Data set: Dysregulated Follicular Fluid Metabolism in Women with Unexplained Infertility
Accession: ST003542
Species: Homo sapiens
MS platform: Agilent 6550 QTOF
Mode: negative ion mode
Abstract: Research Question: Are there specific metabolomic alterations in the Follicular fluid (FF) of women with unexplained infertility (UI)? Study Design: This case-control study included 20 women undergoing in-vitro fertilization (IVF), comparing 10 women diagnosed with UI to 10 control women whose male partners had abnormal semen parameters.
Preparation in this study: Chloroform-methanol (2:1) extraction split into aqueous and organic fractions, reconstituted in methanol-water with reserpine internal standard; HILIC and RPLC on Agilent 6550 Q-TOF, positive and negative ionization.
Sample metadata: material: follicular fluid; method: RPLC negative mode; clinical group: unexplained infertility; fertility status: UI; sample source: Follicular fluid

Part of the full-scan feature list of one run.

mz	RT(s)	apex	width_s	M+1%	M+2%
256.9834	110	4.1e2	11	-	-
356.9779	110	4.1e2	12	-	-
332.9939	110	4.0e2	7	-	-
129.0512	110	3.9e2	11	-	-
272.9037	110	3.3e2	12	-	-
132.8650	113	1.5e3	55	-	-
172.9228	113	1.3e3	139	-	-
234.8545	113	7.8e2	35	-	-
171.0043	113	6.0e2	16	-	-
133.0624	113	5.3e2	24	-	-
250.8977	113	4.2e2	23	-	-
168.9860	113	4.0e2	30	-	-
210.8347	113	3.7e2	13	-	-
370.0807	113	3.2e2	11	-	-
353.0001	113	3.2e2	12	-	-
289.0033	113	3.1e2	13	-	-
208.9291	115	1.0e3	23	-	-
152.9915	115	7.4e2	13	-	-
274.0783	115	3.8e2	22	-	-
302.0946	117	4.1e3	16	14	-
223.8346	117	2.2e3	106	-	-
168.0383	117	1.4e3	22	-	-
256.8171	117	1.2e3	58	-	-
172.8763	117	9.4e2	27	-	-
253.8209	117	8.4e2	57	-	-
467.9366	117	7.0e2	16	-	-
135.8920	117	4.8e2	41	-	-
240.9868	117	4.7e2	16	-	-
300.0303	117	4.6e2	16	-	-
350.0243	120	1.4e3	19	-	-
352.0209	120	1.1e3	16	-	-
354.0583	120	9.2e2	19	-	-
409.9796	120	8.8e2	16	-	-
407.9819	120	8.7e2	23	-	-
170.9835	120	7.3e2	108	-	-
136.8597	120	6.4e2	96	-	-
202.7983	120	5.9e2	36	-	-
260.9235	120	5.2e2	33	-	-
104.9543	120	3.1e2	12	-	-
141.8650	121	6.5e2	16	-	-
268.9084	121	6.3e2	46	-	-
302.9862	121	5.4e2	14	-	-
120.9337	121	4.7e2	22	-	-
308.9935	121	4.3e2	14	-	-
461.9231	121	3.7e2	7	-	-
243.0306	122	1.1e3	19	-	-
230.9848	122	7.2e2	14	-	-
295.0690	122	5.7e2	14	-	-
465.9387	122	5.6e2	20	-	-
360.0527	122	4.9e2	5	-	-
159.8548	122	4.9e2	18	-	-
175.8347	122	4.5e2	23	-	-
403.9624	122	4.1e2	9	-	-
342.9992	122	3.8e2	13	-	-
272.9009	123	5.4e2	27	-	-
263.8472	123	5.3e2	20	-	-
229.0134	123	5.3e2	21	-	-
142.9128	123	3.6e2	9	-	-
110.9215	123	2.7e2	24	-	-
246.9216	125	7.6e2	80	-	-
261.8090	125	5.5e2	24	-	-
226.9893	125	5.2e2	10	-	-
447.0864	125	4.6e2	15	-	-
266.7992	127	7.4e2	9	-	-
112.9022	127	6.8e2	12	-	-
215.0286	127	5.6e2	13	-	-
259.0240	127	4.4e2	11	-	-
317.8258	127	3.4e2	11	-	-
158.8424	129	3.1e3	422	-	-
228.9564	129	4.8e2	31	-	-
346.9855	129	4.1e2	9	-	-
202.9572	129	3.8e2	25	-	-
306.9310	129	3.7e2	27	-	-
330.9139	130	2.2e3	138	-	-
132.8825	130	1.6e3	54	-	-
202.9131	130	4.9e2	73	-	-
310.9075	130	3.9e2	25	-	-
284.9843	130	3.5e2	12	-	-
250.9876	130	3.5e2	8	-	-
279.8516	131	6.0e2	49	-	-
332.9121	131	5.6e2	53	-	-
210.8353	131	5.3e2	13	-	-
229.8691	131	4.7e2	15	-	-
262.9882	131	4.7e2	12	-	-
214.0230	131	4.7e2	11	-	-
148.9459	131	4.6e2	32	-	-
194.9247	131	4.1e2	15	-	-
236.8508	131	3.6e2	7	-	-
273.8226	131	3.0e2	20	-	-
186.8650	132	7.7e2	10	-	-
165.8330	132	5.9e2	59	-	-
179.8352	132	5.6e2	13	-	-
218.9847	132	5.4e2	11	-	-
158.9469	132	4.8e2	10	-	-
126.9007	132	4.5e2	18	-	-
291.0024	132	4.2e2	25	-	-
316.9988	132	3.6e2	32	-	-
172.8334	133	2.0e3	10	-	-
158.9162	133	8.4e2	122	-	-
220.9801	133	6.8e2	53	-	-
244.9816	133	5.7e2	10	-	-
246.9912	133	4.7e2	9	-	-
114.9296	133	4.4e2	33	-	-
257.9200	133	3.9e2	13	-	-
268.9827	133	3.8e2	11	-	-
196.8063	134	2.9e3	419	-	-
243.0277	134	1.2e3	44	-	-
220.9227	134	1.1e3	141	-	-
159.8435	134	9.8e2	24	-	-
312.8763	134	7.0e2	17	-	-
236.9887	134	5.5e2	9	-	-
214.9211	134	4.6e2	35	-	-
356.9152	134	3.2e2	7	-	-
198.8033	135	3.7e3	425	-	-
142.9901	135	5.0e2	23	-	-
304.9775	135	4.5e2	12	-	-
234.8547	135	3.9e2	9	-	-
276.9279	135	3.4e2	8	-	-
312.9037	137	7.0e2	16	-	-
207.0980	137	6.0e2	49	-	-
278.9344	137	4.4e2	12	-	-
234.9267	139	1.4e3	143	-	-
182.9502	139	1.0e3	21	-	-
152.9770	139	8.0e2	22	-	-
194.9848	139	4.3e2	19	-	-
250.9904	139	3.7e2	9	-	-
250.8977	139	3.7e2	19	-	-
266.7901	140	6.0e2	17	-	-
320.9967	140	4.4e2	17	-	-
112.9017	140	4.3e2	12	-	-
256.7623	140	4.2e2	13	-	-
332.9872	140	3.8e2	12	-	-
184.9459	141	1.0e3	167	-	-
230.9518	141	9.1e2	100	-	-
236.8933	141	5.9e2	8	-	-
196.9803	141	4.6e2	29	-	-
312.9868	141	3.8e2	13	-	-
213.0167	142	2.6e3	74	-	-
200.8000	142	1.8e3	411	-	-
132.8649	142	1.3e3	12	-	-
204.9856	142	1.1e3	25	-	-
207.0054	142	5.2e2	13	-	-
142.9886	142	5.2e2	19	-	-
270.9770	142	5.0e2	40	-	-
182.9825	142	4.0e2	14	-	-
264.9895	142	3.9e2	11	-	-
215.8632	142	3.2e2	9	-	-
266.7962	143	8.2e2	25	-	-
131.8861	143	6.5e2	84	-	-
126.9992	143	5.3e2	23	-	-
162.9950	144	5.0e2	27	-	-
346.8846	145	1.2e3	57	-	-
210.8949	145	8.5e2	80	-	-
130.9889	145	8.1e2	15	-	-
159.8554	145	6.2e2	9	-	-
166.9916	145	4.5e2	5	-	-
263.8467	145	4.2e2	6	-	-
356.9140	145	3.6e2	23	-	-
334.9882	145	3.4e2	8	-	-
180.9834	146	1.1e3	74	-	-
280.9339	146	6.1e2	96	-	-
210.9447	146	5.9e2	24	-	-
234.8570	146	4.3e2	12	-	-
190.8876	146	4.2e2	40	-	-
315.8260	146	3.3e2	6	-	-
116.9929	149	1.1e3	8	-	-
224.9917	149	4.6e2	15	-	-
306.9943	149	3.7e2	8	-	-
152.9744	151	7.3e2	20	-	-
210.9273	151	5.9e2	27	-	-
318.9807	151	5.1e2	7	-	-
262.9893	151	5.0e2	35	-	-
198.9957	151	4.2e2	12	-	-
288.9963	151	3.7e2	11	-	-
206.8189	151	3.1e2	10	-	-
229.8698	152	3.9e2	10	-	-
132.9172	153	7.6e2	68	-	-
274.9888	153	4.2e2	21	-	-
296.9416	153	2.8e2	13	-	-
218.9259	154	8.6e2	94	-	-
228.9550	154	6.3e2	18	-	-
266.9817	154	6.1e2	22	-	-
212.8882	154	6.0e2	6	-	-
141.8651	154	6.0e2	16	-	-
268.9084	154	5.4e2	19	-	-
180.8546	154	5.0e2	44	-	-
302.9823	154	4.8e2	33	-	-
262.7759	155	8.5e2	19	-	-
232.9799	155	5.6e2	44	-	-
208.9795	155	5.2e2	11	-	-
181.8344	155	4.8e2	7	-	-
190.9897	155	4.2e2	12	-	-
198.9996	155	4.0e2	7	-	-
202.9566	156	5.3e2	18	-	-
244.9840	156	5.3e2	8	-	-
263.8443	156	5.1e2	17	-	-
238.9893	156	4.7e2	10	-	-
336.9886	156	4.1e2	10	-	-
196.9402	156	3.6e2	12	-	-
384.9859	156	3.4e2	12	-	-
194.9013	157	6.7e2	46	-	-
260.7820	157	6.6e2	10	-	-
133.0616	157	6.3e2	64	-	-
182.9842	157	5.4e2	12	-	-
354.1565	157	4.2e2	7	-	-
252.9866	157	4.1e2	26	-	-
317.8255	157	3.8e2	19	-	-
114.9306	157	3.8e2	13	-	-
112.9029	157	3.5e2	15	-	-
140.9508	157	3.1e2	13	-	-
324.9884	158	5.8e2	12	-	-
257.9201	158	4.3e2	12	-	-
278.9349	158	4.1e2	22	-	-
268.9928	158	3.9e2	13	-	-
112.9004	158	3.6e2	12	-	-
229.0480	159	1.3e3	42	-	-
256.7604	159	5.9e2	12	-	-
143.8625	159	5.6e2	10	-	-
252.9380	159	5.3e2	24	-	-
278.9871	159	4.3e2	15	-	-
242.9828	161	1.2e3	31	-	-
110.9039	161	8.6e2	43	-	-
218.9835	161	6.4e2	21	-	-
190.8884	161	3.8e2	8	-	-
333.1055	161	3.7e2	9	-	-
129.8894	163	9.2e2	40	-	-
186.9963	163	5.5e2	43	-	-
240.9855	163	5.2e2	14	-	-
175.8358	163	4.5e2	21	-	-
214.8516	163	3.8e2	16	-	-
232.9231	164	8.5e2	9	-	-
286.9897	164	5.1e2	20	-	-
272.8993	164	3.9e2	30	-	-
358.9851	164	3.6e2	16	-	-
296.9028	165	6.3e2	82	-	-
103.9169	165	4.5e2	52	-	-
250.9904	165	4.4e2	12	-	-
156.9509	166	1.8e3	142	-	-
286.8726	166	3.9e2	7	-	-
170.8804	167	6.7e2	11	-	-
244.9880	167	5.9e2	18	-	-
210.9444	167	5.6e2	22	-	-
348.8809	167	5.4e2	26	-	-
192.8819	167	5.2e2	13	-	-
228.8418	167	4.9e2	9	-	-
292.9795	168	5.7e2	32	-	-
202.9899	168	5.6e2	41	-	-
192.9248	168	4.7e2	10	-	-
214.9940	168	4.4e2	11	-	-
310.9073	168	4.1e2	14	-	-
260.9899	168	3.3e2	11	-	-
210.8952	169	8.1e2	63	-	-
160.9124	169	7.5e2	33	-	-
115.9167	169	6.8e2	38	-	-
236.9923	169	5.4e2	19	-	-
256.7642	169	4.8e2	23	-	-
194.9832	169	4.8e2	19	-	-
248.9868	169	4.6e2	11	-	-
334.9868	169	4.2e2	12	-	-
238.8889	169	3.9e2	15	-	-
154.9903	169	3.8e2	21	-	-
322.7345	169	3.2e2	9	-	-
143.8833	170	9.6e2	134	-	-
261.8084	170	6.2e2	52	-	-
228.9554	170	5.9e2	15	-	-
155.9066	170	5.3e2	83	-	-
226.9893	170	5.3e2	28	-	-
260.9262	170	5.2e2	20	-	-
258.7604	170	4.3e2	12	-	-
358.9900	170	4.1e2	8	-	-
146.9836	170	4.0e2	7	-	-
299.0077	170	3.3e2	9	-	-
308.9877	172	5.1e2	30	-	-
224.9892	172	4.5e2	13	-	-
124.8876	172	4.3e2	89	-	-
130.9208	172	3.8e2	33	-	-
256.9997	172	3.7e2	10	-	-
140.9513	172	2.8e2	10	-	-
254.9347	174	6.9e2	97	-	-
141.8649	174	6.6e2	7	-	-
254.9802	174	6.5e2	9	-	-
331.9138	174	5.4e2	56	-	-
256.9502	174	5.4e2	31	-	-
200.9945	174	4.0e2	20	-	-
164.9927	174	3.2e2	10	-	-
132.8654	175	1.4e3	50	-	-
159.8417	175	1.0e3	89	-	-
192.9278	175	7.4e2	95	-	-
176.9934	175	3.9e2	20	-	-
134.8630	176	1.3e3	42	-	-
162.0152	176	9.7e2	48	-	-
266.9820	176	6.8e2	18	-	-
154.9443	177	1.4e3	119	-	-
126.8997	177	4.2e2	26	-	-
312.9047	178	5.7e2	43	-	-
306.9898	178	4.5e2	10	-	-
181.8929	178	4.3e2	34	-	-
229.8691	178	4.2e2	17	-	-
298.9883	178	3.8e2	10	-	-
280.9778	179	8.7e2	36	-	-
187.8677	179	5.4e2	15	-	-
284.9934	179	4.3e2	38	-	-
196.9812	179	4.3e2	15	-	-
332.9140	179	3.7e2	17	-	-
208.9799	179	3.6e2	9	-	-
246.9215	180	8.0e2	40	-	-
218.9795	180	4.7e2	10	-	-
182.9833	180	4.3e2	8	-	-
208.9297	181	1.4e3	54	-	-
142.9453	181	9.4e2	10	-	-
266.7911	181	6.1e2	32	-	-
282.9792	181	5.3e2	9	-	-
224.9921	181	5.3e2	11	-	-
202.8237	181	4.6e2	44	-	-
276.9858	181	4.6e2	49	-	-
214.9216	181	3.9e2	25	-	-
312.9875	181	3.1e2	9	-	-
237.0869	184	7.0e2	14	-	-
278.9814	184	4.8e2	12	-	-
222.9193	184	4.1e2	22	-	-
175.8343	184	3.0e2	12	-	-
168.9867	186	6.2e2	28	-	-
264.9868	186	5.9e2	43	-	-
258.9962	186	5.4e2	21	-	-
326.9853	186	4.5e2	19	-	-
202.9114	186	4.4e2	12	-	-
250.9918	186	4.4e2	14	-	-
146.9837	186	4.0e2	26	-	-
212.8887	186	3.9e2	40	-	-
318.9784	187	5.0e2	14	-	-
356.9151	187	4.5e2	15	-	-
202.9568	187	4.3e2	17	-	-
169.0072	187	3.7e2	27	-	-
390.9867	187	3.5e2	12	-	-
229.0490	189	5.7e2	38	-	-
314.8753	189	3.9e2	13	-	-
198.9960	189	3.7e2	19	-	-
208.8403	189	3.7e2	24	-	-
326.7539	189	3.0e2	17	-	-
253.8225	190	7.0e2	11	-	-
340.9966	190	6.1e2	20	-	-
250.8978	190	5.9e2	27	-	-
266.9772	190	5.5e2	12	-	-
315.8270	190	5.3e2	67	-	-
332.9098	190	3.4e2	17	-	-
256.8133	191	8.1e2	11	-	-
187.0556	191	6.2e2	31	-	-
279.8521	192	6.8e2	24	-	-
112.9023	192	5.4e2	26	-	-
262.9901	192	5.2e2	22	-	-
296.9918	192	4.7e2	9	-	-
268.9971	192	3.9e2	21	-	-
220.8401	194	1.4e3	32	-	-
172.9532	194	1.3e3	170	-	-
258.8135	194	9.7e2	52	-	-
306.9321	194	5.4e2	29	-	-
306.9908	194	5.1e2	10	-	-
360.9848	194	3.6e2	11	-	-
190.9901	194	3.2e2	21	-	-
213.0177	197	1.1e3	7	-	-
266.9809	197	7.5e2	11	-	-
268.9798	197	7.0e2	26	-	-
135.8917	197	5.7e2	99	-	-
358.9904	197	5.6e2	14	-	-
162.9961	197	5.4e2	22	-	-
334.9913	197	4.7e2	17	-	-
280.9353	197	4.3e2	11	-	-
274.9862	197	3.8e2	13	-	-
222.8379	198	9.5e2	76	-	-
260.7829	198	6.9e2	44	-	-
209.8294	198	6.0e2	34	-	-
278.9864	198	5.1e2	8	-	-
178.9882	198	5.0e2	7	-	-
338.9963	198	4.2e2	22	-	-
226.9918	198	3.9e2	19	-	-
286.8760	198	3.8e2	24	-	-
210.9954	198	3.4e2	35	-	-
148.8593	199	4.8e3	398	-	-
268.7946	199	9.5e2	83	-	-
136.8595	199	6.7e2	30	-	-
158.9479	199	6.0e2	41	-	-
292.9770	199	5.6e2	24	-	-
182.9843	199	3.7e2	18	-	-
286.9854	201	3.9e2	16	-	-
170.8811	202	8.4e2	35	-	-
187.8686	202	6.6e2	23	-	-
114.9302	202	4.8e2	31	-	-
304.9859	202	4.6e2	12	-	-
256.7631	202	4.5e2	36	-	-
282.9952	202	3.8e2	23	-	-
280.9315	203	5.2e2	8	-	-
243.0276	203	5.1e2	36	-	-
173.8385	203	5.0e2	44	-	-
260.8124	203	4.9e2	34	-	-
157.9023	203	4.1e2	16	-	-
212.8372	203	4.1e2	12	-	-
250.9881	203	3.5e2	14	-	-
447.0856	203	3.0e2	25	-	-
224.9901	204	5.5e2	9	-	-
143.8627	204	5.0e2	24	-	-
